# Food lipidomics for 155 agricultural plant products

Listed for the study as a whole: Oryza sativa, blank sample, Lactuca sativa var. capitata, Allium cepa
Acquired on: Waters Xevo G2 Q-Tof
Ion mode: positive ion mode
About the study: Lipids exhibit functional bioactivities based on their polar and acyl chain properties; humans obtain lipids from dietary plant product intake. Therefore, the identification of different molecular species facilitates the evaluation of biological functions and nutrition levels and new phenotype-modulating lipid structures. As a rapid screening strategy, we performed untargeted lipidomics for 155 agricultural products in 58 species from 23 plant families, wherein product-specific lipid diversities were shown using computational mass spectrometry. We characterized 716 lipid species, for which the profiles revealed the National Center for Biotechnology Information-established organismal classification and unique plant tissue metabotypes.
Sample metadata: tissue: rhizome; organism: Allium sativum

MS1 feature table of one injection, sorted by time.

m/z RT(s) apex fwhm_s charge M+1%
149.027 378 5.5e2 3 - -
128.107 378 3.4e2 2 - -
392.294 378 2.8e2 2 - -
886.756 378 2.8e2 2 - -
171.134 378 2.6e2 2 - -
902.740 379 4.4e2 3 - -
680.625 379 3.3e2 2 - -
155.118 379 2.7e2 8 - -
783.573 379 5.0e2 3 - -
1035.741 379 8.3e2 2 - -
871.561 379 6.6e2 3 - -
171.151 379 6.0e2 2 - -
427.375 379 4.6e2 8 - -
1036.764 379 3.0e2 1 - -
199.175 379 2.3e2 1 - -
714.512 379 4.2e2 2 - -
199.168 379 3.9e2 2 - -
129.101 379 3.4e2 2 - -
114.093 380 4.6e2 2 - -
450.362 380 2.8e2 3 - -
190.957 380 8.7e2 5 - -
712.685 380 3.6e2 2 - -
207.163 380 3.2e2 4 - -
147.930 380 7.7e2 2 - -
251.190 380 5.6e2 2 - -
929.756 380 4.2e2 2 - -
151.121 380 3.9e2 2 - -
575.510 381 2.3e2 3 - -
870.690 381 4.4e2 3 - -
142.121 381 4.2e2 3 - -
183.144 381 3.5e2 2 - -
195.137 381 3.4e2 2 - -
872.578 381 3.3e2 2 - -
970.795 381 2.7e2 2 - -
1035.742 381 6.7e2 1 - -
682.674 381 6.0e2 3 - -
199.171 381 6.0e2 2 - -
760.579 381 3.8e2 5 - -
870.722 381 2.9e2 3 - -
142.127 381 2.8e2 2 - -
902.731 381 3.7e2 4 - -
886.764 381 3.5e2 3 - -
632.593 381 2.6e2 2 - -
928.764 382 9.0e2 3 - -
690.499 382 6.5e2 2 - -
886.742 382 4.0e2 3 - -
392.277 382 3.8e2 3 - -
279.149 382 4.6e2 2 - -
908.718 382 2.6e2 2 - -
1098.827 382 6.2e2 2 - -
759.585 382 5.0e2 2 - -
870.669 382 3.1e2 1 - -
139.117 383 5.1e2 1 - -
1172.889 383 3.6e2 2 1 44
111.090 383 3.0e2 2 - -
167.037 383 2.7e2 7 - -
517.294 383 2.6e2 3 - -
1058.806 383 9.1e2 2 - -
1098.856 383 5.5e2 2 - -
397.382 383 2.8e2 2 - -
1070.838 383 2.5e2 2 - -
872.557 383 2.4e2 3 - -
758.575 383 8.6e2 5 - -
929.765 383 6.8e2 2 - -
691.511 383 4.1e2 3 - -
575.496 383 3.0e2 3 - -
183.151 383 2.7e2 4 - -
832.256 384 5.5e2 2 - -
128.107 384 3.5e2 4 - -
632.619 384 2.7e2 2 - -
782.560 384 6.5e2 3 1 65
714.507 384 5.6e2 2 - -
870.704 384 4.2e2 1 - -
301.214 384 3.5e2 2 - -
784.587 384 3.0e2 2 - -
279.163 384 2.7e2 4 - -
198.161 384 2.6e2 2 - -
1061.791 384 9.2e2 3 - -
171.151 384 4.8e2 3 - -
207.159 384 3.2e2 1 - -
927.767 384 2.8e2 3 - -
834.238 384 4.9e2 2 - -
338.340 384 4.7e2 4 - -
183.156 384 2.5e2 3 - -
760.593 384 2.4e2 2 - -
878.732 384 2.3e2 3 - -
846.703 385 9.1e2 3 - -
847.725 385 5.1e2 3 1 38
887.763 385 3.1e2 5 - -
877.712 385 2.7e2 3 - -
183.145 385 2.6e2 2 - -
851.673 385 6.8e2 2 - -
832.235 385 6.5e2 4 - -
209.081 385 2.5e2 4 - -
833.244 385 5.9e2 3 - -
954.806 385 3.7e2 5 - -
450.344 385 2.9e2 2 - -
673.480 385 2.7e2 1 - -
886.764 385 6.4e2 3 - -
753.361 385 6.2e2 2 - -
151.124 385 5.8e2 1 - -
953.790 385 3.7e2 3 - -
716.511 385 3.7e2 2 1 34
760.584 385 3.6e2 2 - -
846.731 386 5.3e2 4 - -
914.771 386 5.2e2 2 - -
888.767 386 2.6e2 2 - -
694.660 386 5.7e2 3 - -
690.509 386 5.7e2 4 - -
279.159 386 3.9e2 3 - -
914.760 386 2.6e2 2 - -
694.671 386 5.3e2 3 - -
833.234 386 5.2e2 1 - -
756.368 386 2.9e2 2 - -
846.717 386 8.5e2 2 - -
886.739 386 4.3e2 4 - -
870.680 386 3.3e2 3 - -
715.496 386 2.8e2 2 - -
691.498 386 2.4e2 4 - -
139.119 387 3.2e2 2 - -
450.356 387 3.1e2 2 - -
199.167 387 2.6e2 7 - -
207.150 387 2.5e2 2 - -
169.134 387 9.3e2 11 - -
913.772 387 9.1e2 5 - -
714.517 387 5.9e2 2 1 49
155.120 387 3.2e2 2 - -
188.958 387 9.1e2 11 - -
149.932 387 8.5e2 18 - -
794.387 387 6.2e2 2 - -
758.565 387 8.0e2 4 - -
796.372 387 7.3e2 1 - -
167.034 387 4.1e2 5 - -
784.657 387 2.7e2 3 - -
754.354 388 4.5e2 5 - -
873.522 388 3.1e2 2 - -
749.634 388 2.7e2 2 - -
170.133 388 8.4e2 2 - -
251.186 388 3.3e2 3 - -
155.117 388 3.2e2 2 - -
753.352 388 8.9e2 4 - -
648.455 388 7.4e2 2 - -
784.570 388 3.0e2 3 - -
954.783 388 2.6e2 2 - -
795.382 388 2.5e2 4 - -
129.104 388 2.3e2 1 - -
649.477 388 2.3e2 2 - -
927.775 389 3.2e2 2 - -
156.136 389 4.1e2 2 - -
338.342 389 3.0e2 2 - -
142.125 389 2.6e2 5 - -
875.517 389 2.3e2 2 - -
139.123 389 5.3e2 1 - -
279.160 389 3.9e2 2 - -
714.493 390 6.4e2 2 1 67
871.569 390 6.8e2 2 - -
167.036 390 4.7e2 1 - -
392.287 390 4.3e2 1 - -
749.605 390 3.9e2 2 - -
147.932 390 7.8e2 9 - -
128.107 390 4.7e2 8 - -
773.264 390 3.6e2 1 - -
251.123 390 2.7e2 1 - -
900.748 391 2.4e2 1 - -
338.350 391 3.6e2 2 - -
207.163 391 3.5e2 3 - -
206.153 391 3.4e2 2 - -
223.169 391 3.0e2 2 - -
875.532 391 2.9e2 3 - -
749.615 392 6.9e2 2 - -
209.080 392 2.5e2 4 - -
147.929 392 8.7e2 4 - -
774.281 392 5.0e2 4 - -
856.677 392 3.7e2 2 - -
142.129 392 3.7e2 2 - -
371.314 392 2.4e2 2 - -
714.509 392 6.6e2 2 - -
759.569 392 5.5e2 7 1 39
776.263 392 2.4e2 2 - -
690.512 393 5.0e2 2 1 52
279.156 393 3.6e2 3 - -
694.633 393 7.4e2 6 - -
758.578 393 7.2e2 2 - -
171.150 393 5.9e2 6 - -
156.139 393 3.1e2 5 - -
158.156 393 2.8e2 1 - -
775.265 393 4.2e2 3 - -
199.169 393 3.9e2 2 - -
129.102 393 3.3e2 3 - -
427.388 393 2.3e2 2 - -
695.642 394 5.2e2 2 - -
947.808 394 2.9e2 2 - -
773.270 394 9.2e2 3 - -
782.553 394 7.2e2 2 - -
749.630 394 5.9e2 5 - -
279.160 394 4.5e2 2 - -
910.752 394 2.7e2 3 - -
207.158 394 2.8e2 4 - -
909.709 394 2.7e2 4 - -
427.379 394 3.4e2 2 - -
932.802 394 2.7e2 1 - -
1054.730 394 2.3e2 2 - -
758.541 395 8.1e2 2 - -
946.792 395 3.5e2 4 - -
736.668 395 2.4e2 2 - -
905.747 395 4.8e2 3 - -
696.689 395 4.4e2 4 - -
147.927 395 5.7e2 3 - -
909.729 395 2.8e2 2 - -
155.116 395 2.7e2 4 - -
149.026 395 6.4e2 7 - -
1074.854 395 3.9e2 3 - -
716.525 395 3.6e2 2 - -
1035.821 395 3.3e2 4 - -
1073.843 395 3.1e2 2 - -
171.156 396 5.1e2 3 - -
865.710 396 3.4e2 2 - -
1039.792 396 3.0e2 1 - -
147.933 396 8.6e2 5 - -
758.560 396 8.6e2 3 - -
1038.763 396 8.6e2 5 - -
199.172 396 2.4e2 2 - -
139.120 396 4.0e2 2 - -
946.795 396 3.7e2 2 - -
169.132 397 8.8e2 11 - -
183.149 397 7.9e2 1 - -
884.736 397 2.7e2 3 - -
149.023 397 7.6e2 5 - -
860.731 397 5.4e2 4 1 51
783.579 397 3.1e2 5 - -
930.778 398 7.3e2 3 1 39
392.289 398 3.9e2 4 - -
916.796 398 2.3e2 3 - -
691.506 398 3.6e2 4 - -
183.147 398 3.5e2 2 - -
914.773 399 4.7e2 1 - -
199.168 399 4.2e2 2 - -
155.120 399 3.7e2 5 - -
1063.796 399 7.9e2 2 - -
156.138 399 5.9e2 1 - -
886.735 399 4.0e2 2 - -
759.562 399 3.9e2 4 - -
894.737 399 3.4e2 2 - -
714.506 399 5.7e2 4 - -
338.348 399 4.1e2 2 - -
910.749 400 6.0e2 3 - -
1063.769 400 5.1e2 5 - -
861.727 400 3.3e2 3 - -
279.155 400 3.2e2 2 - -
151.122 400 2.9e2 3 - -
450.360 400 2.5e2 3 - -
149.926 400 4.1e2 2 - -
930.804 400 8.1e2 2 - -
392.293 400 4.6e2 3 - -
301.219 400 3.6e2 2 - -
167.035 400 3.5e2 6 - -
149.937 400 3.4e2 3 - -
893.711 400 2.8e2 3 - -
853.729 401 6.5e2 4 - -
207.151 401 6.2e2 1 - -
911.775 401 4.0e2 4 - -
716.515 401 2.9e2 2 - -
171.150 401 5.5e2 9 - -
853.713 401 4.1e2 3 - -
783.575 401 3.9e2 2 - -
1064.783 401 3.5e2 2 - -
167.038 401 2.6e2 2 - -
910.730 401 7.2e2 2 - -
931.808 401 3.9e2 1 - -
690.509 401 8.9e2 1 - -
427.375 401 4.0e2 3 - -
758.567 402 7.5e2 8 - -
915.777 402 4.2e2 2 - -
749.628 402 4.1e2 2 - -
929.800 403 3.2e2 2 - -
125.107 403 2.3e2 3 - -
1058.837 403 5.2e2 1 - -
188.959 403 8.3e2 14 - -
139.122 403 5.0e2 2 - -
931.824 403 8.1e2 1 - -
888.770 403 7.8e2 1 - -
714.509 403 6.4e2 5 - -
149.936 403 5.0e2 3 - -
750.625 403 3.3e2 3 - -
167.034 403 2.3e2 2 - -
142.123 404 4.6e2 2 - -
167.029 404 4.2e2 2 - -
956.807 404 3.4e2 1 - -
114.093 404 3.4e2 2 - -
914.773 404 3.6e2 2 - -
151.124 404 3.4e2 5 - -
199.170 404 5.3e2 1 - -
1465.009 404 4.8e2 5 - -
301.211 404 3.4e2 4 - -
910.751 405 5.0e2 3 - -
338.343 405 5.7e2 3 - -
690.504 405 4.7e2 2 - -
427.377 405 4.1e2 2 - -
128.108 405 3.9e2 5 - -
207.161 405 2.6e2 2 - -
301.217 406 4.3e2 5 - -
914.794 406 2.4e2 4 - -
155.119 406 2.8e2 4 - -
760.563 406 2.9e2 3 - -
887.742 406 2.7e2 3 - -
759.572 407 4.6e2 4 - -
153.132 407 3.4e2 2 - -
880.757 407 3.4e2 4 - -
167.034 407 2.3e2 1 - -
782.569 407 8.5e2 5 1 24
1464.977 407 3.7e2 2 - -
171.148 408 5.2e2 2 - -
129.100 408 3.0e2 2 - -
758.550 408 6.9e2 1 1 50
690.514 408 4.3e2 4 - -
155.122 408 3.3e2 1 - -
709.646 408 3.7e2 3 1 36
183.136 408 2.7e2 2 - -
708.656 408 6.6e2 2 - -
519.303 408 3.3e2 1 - -
690.501 409 5.7e2 2 - -
1465.997 409 4.4e2 2 - -
128.110 409 4.4e2 1 - -
301.212 409 3.6e2 2 - -
137.108 409 3.1e2 2 - -
886.747 409 2.6e2 4 - -
870.716 409 2.3e2 2 - -
279.159 410 3.2e2 2 - -
907.773 410 3.1e2 1 - -
758.569 410 5.9e2 2 - -
111.091 410 2.4e2 3 - -
714.512 410 6.2e2 2 - -
199.167 410 4.3e2 1 - -
865.761 410 3.1e2 4 - -
155.118 411 3.3e2 2 - -
183.151 411 4.5e2 4 - -
169.133 411 8.8e2 6 - -
1039.781 411 6.3e2 5 - -
907.258 411 5.3e2 4 - -
1041.787 411 3.5e2 2 - -
207.153 411 2.9e2 3 - -
760.571 411 2.8e2 2 - -
869.745 411 2.5e2 2 - -
783.591 411 2.4e2 1 - -
870.713 412 7.5e2 1 - -
759.557 412 6.6e2 2 - -
660.625 412 6.1e2 3 - -
170.132 412 5.9e2 2 - -
170.128 412 8.2e2 5 - -
690.504 412 7.9e2 3 - -
1036.820 412 7.5e2 2 - -
784.571 412 2.8e2 2 - -
129.106 412 2.4e2 3 - -
906.252 412 5.7e2 3 - -
125.107 413 3.0e2 2 - -
301.214 413 4.4e2 2 - -
702.662 413 3.9e2 2 - -
906.809 413 3.6e2 2 - -
156.136 413 2.4e2 6 - -
155.113 413 2.4e2 1 - -
147.932 413 9.3e2 16 - -
190.958 413 8.9e2 8 - -
427.380 413 5.6e2 2 - -
869.720 413 2.6e2 2 - -
139.119 413 2.5e2 1 - -
864.760 413 6.4e2 2 - -
183.151 413 5.7e2 2 - -
128.107 413 4.9e2 4 - -
784.586 414 2.8e2 2 - -
142.124 414 2.7e2 5 - -
758.568 414 7.5e2 3 - -
908.258 414 4.5e2 4 - -
691.504 414 3.9e2 1 - -
690.506 414 4.9e2 1 - -
338.342 414 4.4e2 3 - -
155.119 414 2.7e2 1 - -
450.355 414 2.6e2 2 - -
906.264 415 2.7e2 2 - -
139.125 415 4.3e2 4 - -
913.771 415 4.1e2 2 1 72
518.305 415 2.5e2 2 - -
887.758 416 5.6e2 4 - -
888.757 416 5.6e2 1 - -
279.164 416 6.2e2 2 - -
1060.831 416 3.1e2 2 - -
171.142 416 3.0e2 4 - -
927.766 416 2.8e2 5 - -
912.770 416 5.3e2 2 - -
943.756 417 3.6e2 2 - -
338.338 417 3.3e2 3 - -
158.155 417 3.1e2 3 - -
782.570 417 4.4e2 4 1 79
171.152 417 3.6e2 3 - -
207.161 417 3.0e2 4 - -
690.510 417 5.4e2 6 - -
155.116 417 3.3e2 2 - -
680.688 417 3.0e2 3 - -
149.024 418 6.8e2 22 - -
714.515 418 5.1e2 4 - -
716.516 418 3.5e2 2 - -
